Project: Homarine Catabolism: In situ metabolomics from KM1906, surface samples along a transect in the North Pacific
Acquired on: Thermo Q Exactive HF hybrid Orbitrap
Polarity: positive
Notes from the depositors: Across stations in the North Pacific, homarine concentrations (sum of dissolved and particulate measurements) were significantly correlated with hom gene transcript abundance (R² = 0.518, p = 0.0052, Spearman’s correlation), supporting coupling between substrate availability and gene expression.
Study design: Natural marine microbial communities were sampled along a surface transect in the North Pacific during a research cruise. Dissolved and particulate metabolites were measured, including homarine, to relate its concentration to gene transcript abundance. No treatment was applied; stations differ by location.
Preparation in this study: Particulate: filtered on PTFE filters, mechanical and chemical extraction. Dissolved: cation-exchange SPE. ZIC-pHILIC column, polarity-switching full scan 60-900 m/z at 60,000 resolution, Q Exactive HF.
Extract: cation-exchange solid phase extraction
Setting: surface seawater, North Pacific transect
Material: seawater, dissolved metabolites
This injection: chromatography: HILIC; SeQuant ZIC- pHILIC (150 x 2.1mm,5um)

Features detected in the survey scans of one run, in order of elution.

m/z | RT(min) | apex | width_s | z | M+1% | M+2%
150.085 | 4.44 | 2.3e4 | 57 | - | - | -
304.249 | 4.44 | 1.9e4 | 16 | - | - | -
141.984 | 4.45 | 1.8e4 | 71 | - | - | -
311.149 | 4.45 | 1.7e4 | 32 | - | - | -
65.027 | 4.48 | 1.6e4 | 27 | - | - | -
67.030 | 4.48 | 1.5e4 | 18 | - | - | -
251.985 | 4.50 | 2.3e4 | 101 | - | - | -
166.975 | 4.50 | 1.9e4 | 39 | - | - | -
230.917 | 4.50 | 1.8e4 | 28 | - | - | -
256.059 | 4.51 | 2.6e4 | 64 | - | - | -
209.102 | 4.51 | 1.7e4 | 50 | - | - | -
84.058 | 4.53 | 3.1e4 | 71 | - | - | -
405.136 | 4.53 | 2.5e4 | 33 | - | - | -
198.128 | 4.53 | 2.5e4 | 121 | - | - | -
89.060 | 4.53 | 1.9e4 | 71 | - | - | -
123.041 | 4.55 | 2.0e4 | 51 | - | - | -
160.134 | 4.55 | 1.9e4 | 57 | - | - | -
268.155 | 4.55 | 1.7e4 | 20 | - | - | -
288.254 | 4.55 | 1.7e4 | 16 | - | - | -
249.185 | 4.55 | 1.6e4 | 31 | - | - | -
167.082 | 4.55 | 1.6e4 | 7 | - | - | -
236.113 | 4.56 | 2.8e4 | 33 | - | - | -
172.040 | 4.56 | 2.3e4 | 33 | - | - | -
278.904 | 4.56 | 2.1e4 | 52 | - | - | -
218.212 | 4.56 | 2.0e4 | 33 | - | - | -
184.038 | 4.56 | 1.9e4 | 46 | - | - | -
482.406 | 4.56 | 1.9e4 | 13 | - | - | -
188.027 | 4.56 | 1.9e4 | 18 | - | - | -
218.937 | 4.56 | 1.8e4 | 61 | - | - | -
467.120 | 4.56 | 1.8e4 | 7 | - | - | -
227.201 | 4.56 | 1.7e4 | 8 | - | - | -
118.089 | 4.58 | 1.6e4 | 16 | - | - | -
188.000 | 4.59 | 2.0e4 | 19 | - | - | -
155.107 | 4.59 | 1.9e4 | 40 | - | - | -
447.348 | 4.61 | 1.8e4 | 8 | - | - | -
154.050 | 4.61 | 1.6e4 | 19 | - | - | -
394.353 | 4.61 | 1.6e4 | 13 | - | - | -
107.061 | 4.62 | 4.3e4 | 17 | - | - | -
111.067 | 4.62 | 3.5e4 | 22 | - | - | -
186.067 | 4.62 | 3.2e4 | 30 | - | - | -
